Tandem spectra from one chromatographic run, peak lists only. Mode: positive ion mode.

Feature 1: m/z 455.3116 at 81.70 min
mass	height
209.063	13
255.119	8
261.117	8
267.105	16
268.957	7
295.239	8
315.250	11
323.194	23
325.148	18
329.237	17
355.387	9
381.150	18
395.379	36
397.289	15
413.298	13
419.278	12
437.262	100
438.309	47

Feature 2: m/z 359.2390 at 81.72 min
mass	height
123.042	15
137.129	10
139.011	8
177.179	10
196.963	9
237.065	8
239.218	8
247.163	8
261.328	9
269.037	9
285.289	14
299.122	21
313.245	8
314.193	9
315.118	12
317.140	29
341.301	100
342.268	44

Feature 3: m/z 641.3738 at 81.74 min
mass	height
195.001	41
283.295	19
337.234	11
365.236	17
405.385	19
453.336	11
469.406	18
511.362	12
553.672	10
567.505	14
581.481	24
583.309	55
588.627	11
595.463	11
599.140	12
622.711	37
623.628	100
624.595	26

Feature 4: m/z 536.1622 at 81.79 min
mass	height
100.112	6
149.044	57
167.055	11
221.083	11
223.062	11
239.094	7
281.050	73
299.061	100
326.965	6
341.017	10
344.975	21
359.027	15
415.035	41
417.855	9
476.869	11

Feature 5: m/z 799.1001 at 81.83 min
mass	height
184.074	26
411.091	15
429.179	13
524.609	13
525.600	14
537.631	14
553.507	11
669.551	11
710.893	13
711.697	12
739.006	24
739.750	100
740.778	55
741.719	12
755.691	14
763.723	13
780.741	74
781.799	99

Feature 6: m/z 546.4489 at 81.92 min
mass	height
447.313	100
488.059	4
528.486	12
529.474	23

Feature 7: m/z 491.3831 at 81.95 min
mass	height
333.266	5
347.338	5
392.334	7
403.346	15
417.231	8
429.446	5
431.358	29
433.295	11
435.237	8
445.427	5
446.504	7
449.797	14
455.348	11
473.340	100
474.344	14
482.915	8

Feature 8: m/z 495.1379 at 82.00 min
mass	height
259.064	100
327.077	6
383.139	20
439.202	39

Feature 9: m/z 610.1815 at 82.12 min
mass	height
100.112	6
149.044	48
167.055	11
221.083	57
225.042	7
239.094	28
266.998	15
268.975	5
281.050	35
283.262	22
285.008	100
299.060	49
344.975	18
355.068	98
359.026	5
400.983	28
415.034	8
418.994	16

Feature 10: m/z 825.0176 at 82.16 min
mass	height
184.060	7
523.574	8
537.602	8
550.538	7
551.583	85
552.549	11
565.646	12
579.524	7
630.989	86
683.632	11
764.552	7
765.594	44
766.869	100
767.517	9
789.886	8
806.660	21
807.697	40
808.757	8

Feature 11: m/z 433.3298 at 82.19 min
mass	height
85.085	33
99.074	17
127.036	56
141.066	73
148.944	22
208.985	5
210.814	5
275.052	100
289.060	99
293.121	27
307.126	25
318.964	5
320.900	47
322.867	35
345.079	6
373.288	4
415.344	24
416.230	6

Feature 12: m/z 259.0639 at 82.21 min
mass	height
109.145	8
117.126	8
137.100	7
149.103	17
157.024	11
163.095	7
173.061	7
199.142	36
201.180	27
215.093	9
215.997	8
216.981	52
217.937	7
223.123	11
227.186	8
231.222	18
241.228	100
242.117	40

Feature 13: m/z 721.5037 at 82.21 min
mass	height
100.112	9
123.041	6
166.027	5
181.818	4
184.072	100
185.076	10
195.102	6
197.076	6
200.907	5
217.905	5
277.908	5
295.111	5
313.800	6
383.202	5
539.704	5

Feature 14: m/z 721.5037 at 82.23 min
mass	height
184.058	24
437.331	17
519.479	13
531.359	27
559.314	14
578.667	15
589.346	14
591.418	19
597.522	15
623.565	24
633.607	19
647.458	27
660.991	21
661.593	86
663.447	23
702.859	23
703.586	100
704.625	23

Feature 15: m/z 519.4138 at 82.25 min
mass	height
137.056	5
253.223	7
255.189	8
267.114	6
313.162	8
327.176	5
387.327	8
431.477	8
445.417	13
459.242	24
460.323	8
461.363	15
474.466	5
475.375	6
483.488	11
500.464	8
501.474	100
502.386	20

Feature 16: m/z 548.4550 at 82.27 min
mass	height
305.182	10
448.550	12
449.376	24
461.345	9
474.554	8
475.537	19
485.517	7
487.786	8
488.518	19
489.348	10
490.261	11
491.303	16
502.552	9
503.541	11
512.229	10
513.208	17
530.449	100
531.467	56

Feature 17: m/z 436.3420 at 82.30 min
mass	height
100.093	29
391.252	100
417.399	4
418.359	19
419.290	7

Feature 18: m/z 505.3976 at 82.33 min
mass	height
223.181	6
321.247	6
333.236	8
343.204	6
349.252	6
417.419	7
428.741	6
431.297	8
442.363	9
445.319	30
446.735	14
447.404	13
460.323	14
461.302	11
469.385	8
487.371	100
488.350	22
496.835	15

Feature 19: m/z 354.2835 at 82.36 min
mass	height
103.054	100
175.040	69
336.371	7
337.218	29

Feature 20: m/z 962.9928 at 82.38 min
mass	height
311.243	6
549.480	8
604.832	9
605.670	7
743.730	9
759.593	8
769.290	10
849.803	6
882.007	14
888.834	15
902.880	7
903.696	12
904.976	32
917.386	6
928.000	27
944.989	52
945.843	100
946.602	7

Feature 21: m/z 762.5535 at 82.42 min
mass	height
100.112	100
184.072	80
495.263	8
551.326	14
607.389	11

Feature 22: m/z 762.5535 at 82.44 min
mass	height
183.984	16
607.550	8
663.492	100
744.783	8

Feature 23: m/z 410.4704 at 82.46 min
mass	height
100.113	2
216.948	12
222.201	1
267.180	1
296.247	1
336.309	1
346.961	1
350.223	4
351.102	1
352.229	1
353.168	1
365.241	1
369.232	1
374.271	2
375.224	2
392.307	15
393.244	11
410.466	100

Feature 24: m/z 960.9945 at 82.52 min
mass	height
575.569	4
689.636	7
717.701	9
732.643	6
756.583	12
774.812	4
814.257	4
869.595	5
901.034	15
903.041	19
903.924	4
917.852	6
925.788	44
942.904	16
943.844	100
944.644	8

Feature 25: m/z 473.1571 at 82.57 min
mass	height
103.075	18
116.968	21
123.041	5
195.035	100
209.079	5
237.081	34
255.119	7
267.120	7
281.135	7
296.942	6
325.161	6
341.156	6
361.156	11
417.218	15

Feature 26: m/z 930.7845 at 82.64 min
mass	height
576.507	21
594.423	36
604.581	17
631.454	24
632.589	25
714.764	17
737.055	15
772.719	16
784.792	14
827.982	14
842.503	14
867.004	17
870.821	13
871.934	20
886.895	17
896.091	17
912.810	100
913.732	36

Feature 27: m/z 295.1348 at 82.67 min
mass	height
123.156	9
137.023	6
149.137	8
177.152	6
179.150	5
221.117	8
223.119	5
235.173	17
237.084	100
237.962	8
238.971	5
249.260	6
253.142	8
259.326	15
267.262	6
276.205	5
277.215	82
278.187	9

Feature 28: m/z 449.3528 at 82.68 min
mass	height
109.101	7
123.116	10
131.976	3
131.979	3
149.023	11
149.130	5
150.026	11
174.134	4
174.978	4
329.729	4
340.419	4
366.880	5
431.315	6
449.358	100

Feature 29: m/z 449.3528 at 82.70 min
mass	height
99.133	25
141.058	83
142.105	64
143.122	20
289.078	41
290.203	100
291.177	98
307.141	12
308.231	32
309.228	45
349.352	7
361.359	8
389.266	22
391.202	16
413.415	10
431.395	82
432.367	14
433.244	13

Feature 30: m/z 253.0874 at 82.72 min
mass	height
100.112	7
108.926	68
109.101	4
116.968	8
123.080	4
126.937	15
132.962	23
150.973	5
168.983	100
195.035	6
211.030	19

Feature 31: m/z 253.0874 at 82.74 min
mass	height
168.966	10
179.110	5
192.969	17
194.974	22
197.142	4
207.130	7
210.948	100
217.224	11
235.145	60

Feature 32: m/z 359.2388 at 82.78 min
mass	height
113.056	7
123.039	8
196.967	9
211.093	6
217.045	6
237.054	8
253.099	7
271.143	25
285.152	6
299.054	19
299.870	8
303.236	13
313.273	9
314.134	16
317.122	8
323.341	7
341.209	100
342.244	34

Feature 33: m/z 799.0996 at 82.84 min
mass	height
184.074	13
429.095	13
525.483	11
547.303	9
593.534	12
605.167	30
658.601	12
711.635	20
713.989	10
725.724	18
738.646	28
739.690	87
740.724	34
755.620	31
756.611	12
763.733	18
780.760	60
781.744	100

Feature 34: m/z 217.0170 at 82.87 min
mass	height
111.140	8
118.144	5
118.948	5
129.137	8
133.039	8
155.161	36
157.087	100
158.037	27
159.133	15
161.103	10
173.096	70
175.155	28
176.031	52
183.135	5
185.073	9
189.155	22
199.140	92
200.124	9

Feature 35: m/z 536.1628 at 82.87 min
mass	height
100.112	6
149.044	53
167.055	11
221.083	13
223.062	10
225.042	4
239.094	6
281.050	72
299.061	100
326.965	6
341.016	9
344.975	23
359.027	14
415.035	44
417.856	9
476.869	12

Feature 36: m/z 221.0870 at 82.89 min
mass	height
102.952	4
104.968	8
116.968	6
118.983	74
132.999	5
161.030	49
179.041	16
221.087	100

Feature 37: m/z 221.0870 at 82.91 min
mass	height
113.049	4
121.152	5
123.137	5
131.016	4
135.064	6
137.059	5
149.039	4
161.036	32
163.098	16
165.121	8
175.203	9
177.201	11
178.190	8
179.176	13
185.086	5
193.044	13
203.092	100
204.019	8

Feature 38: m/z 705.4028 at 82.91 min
mass	height
123.041	7
184.073	32
259.064	100
453.218	7
469.327	33
579.357	12
619.375	4
692.602	5

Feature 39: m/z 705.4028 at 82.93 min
mass	height
184.057	6
259.101	55
469.361	100
579.389	9
645.604	15
686.921	5
687.729	24

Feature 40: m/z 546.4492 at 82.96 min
mass	height
447.391	100
486.497	5
488.181	4
528.495	10
529.405	25

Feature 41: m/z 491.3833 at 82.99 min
mass	height
255.087	5
333.086	7
361.288	5
392.402	6
403.314	15
417.409	6
429.499	5
431.276	40
432.280	4
433.383	12
435.141	13
445.445	9
446.457	7
449.985	9
455.338	13
473.408	100
474.264	13
482.802	10

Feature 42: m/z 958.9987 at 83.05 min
mass	height
474.424	13
545.557	15
546.587	16
656.560	14
754.884	13
759.816	16
796.762	15
799.451	20
856.802	14
870.896	29
895.893	16
899.293	61
900.920	58
901.986	14
914.196	16
940.939	100
941.932	49
957.375	23

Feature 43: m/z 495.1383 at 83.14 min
mass	height
259.064	100
383.139	14
439.202	31

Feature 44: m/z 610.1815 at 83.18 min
mass	height
149.044	15
221.084	28
239.094	14
266.998	4
281.050	13
283.262	10
285.009	29
299.061	19
344.976	5
355.069	100
400.983	11
415.036	9
418.994	7

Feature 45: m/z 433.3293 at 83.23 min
mass	height
99.056	17
127.045	56
141.079	64
148.982	19
211.002	7
274.106	5
275.133	100
289.122	91
293.175	30
307.176	24
318.971	6
320.945	44
322.924	32
373.330	7
415.390	23
416.247	6

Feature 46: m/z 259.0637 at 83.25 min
mass	height
91.092	9
111.085	9
127.053	6
151.111	10
157.053	48
161.109	6
184.123	5
185.139	8
188.063	6
199.143	51
201.162	20
212.182	7
213.226	16
217.038	68
231.236	19
241.062	87
242.167	100
242.934	9

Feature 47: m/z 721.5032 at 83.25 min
mass	height
100.111	9
131.163	5
148.989	4
184.072	100
185.075	15
186.055	5
239.283	5
286.088	5
316.923	5
380.079	6
577.995	5
605.360	5
686.184	5

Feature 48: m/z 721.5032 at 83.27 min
mass	height
184.018	35
423.029	16
485.341	15
515.302	15
547.546	19
559.388	16
575.504	21
589.703	18
591.375	33
595.427	18
647.493	22
661.548	83
663.478	17
664.599	24
675.194	15
702.758	22
703.594	100
704.624	36

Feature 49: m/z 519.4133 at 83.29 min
mass	height
195.127	8
255.230	9
281.221	7
313.191	9
371.297	7
387.280	9
419.411	9
431.457	10
459.398	39
460.342	11
461.300	12
475.423	7
483.524	17
484.417	8
500.588	15
501.479	100
502.473	21
503.270	11

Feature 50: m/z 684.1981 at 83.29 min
mass	height
100.112	4
149.044	49
167.055	10
207.032	5
221.083	37
223.063	4
225.042	41
239.094	21
266.999	6
281.050	13
285.008	34
299.061	18
324.986	7
341.016	63
355.068	34
359.027	100
400.983	15
418.993	6

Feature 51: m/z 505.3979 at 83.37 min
mass	height
283.081	13
311.252	16
349.397	8
373.214	8
391.254	11
403.096	8
417.422	23
422.989	14
431.461	16
445.412	34
446.510	18
447.226	20
459.405	8
460.442	17
469.532	13
487.419	100
488.367	22
497.235	14

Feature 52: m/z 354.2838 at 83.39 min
mass	height
103.044	100
175.022	69
336.351	7
337.226	31

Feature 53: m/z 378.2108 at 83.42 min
mass	height
97.104	14
99.101	18
113.047	15
157.110	10
195.164	16
248.238	16
315.239	19
318.258	29
319.166	18
320.200	12
321.299	14
333.341	15
336.280	11
342.422	11
343.363	19
359.367	21
360.303	100
361.347	64

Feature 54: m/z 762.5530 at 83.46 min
mass	height
100.112	100
184.072	76
495.264	7
551.326	15
607.389	11

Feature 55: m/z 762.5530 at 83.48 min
mass	height
184.002	16
607.525	11
663.482	100
744.856	6

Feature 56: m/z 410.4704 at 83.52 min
mass	height
122.970	6
216.974	85
267.215	5
293.308	7
311.277	8
325.269	7
347.310	5
349.347	10
350.301	22
351.306	15
352.321	10
353.241	7
368.441	7
369.219	9
374.379	8
375.276	9
392.311	100
393.336	52

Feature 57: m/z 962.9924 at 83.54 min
mass	height
349.241	9
619.601	17
633.551	15
635.615	21
662.663	11
705.526	12
730.731	13
840.655	10
862.445	11
886.851	13
902.672	22
903.731	14
904.937	58
925.681	9
927.704	44
944.829	50
945.893	100
946.852	10

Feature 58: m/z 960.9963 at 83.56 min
mass	height
689.590	4
756.656	6
767.068	5
825.838	7
828.841	8
831.623	4
873.209	5
879.846	5
888.879	5
900.908	17
901.689	5
902.984	24
917.496	6
925.907	45
928.873	5
942.830	41
943.824	100

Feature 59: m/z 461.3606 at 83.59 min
mass	height
100.112	5
149.023	100
195.099	6
197.077	5
255.120	14
329.155	4
387.170	8
389.252	6

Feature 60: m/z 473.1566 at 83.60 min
mass	height
100.112	5
103.075	19
116.968	19
123.041	5
181.082	6
195.035	100
209.077	6
237.082	32
255.120	6
267.119	9
296.942	5
325.160	6
341.156	4
361.155	10
417.218	14

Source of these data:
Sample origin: Mus musculus
MS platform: LTQ Orbitrap Velos Pro
Time: 2 days
Method: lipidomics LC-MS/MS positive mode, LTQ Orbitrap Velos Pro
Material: lung
Project: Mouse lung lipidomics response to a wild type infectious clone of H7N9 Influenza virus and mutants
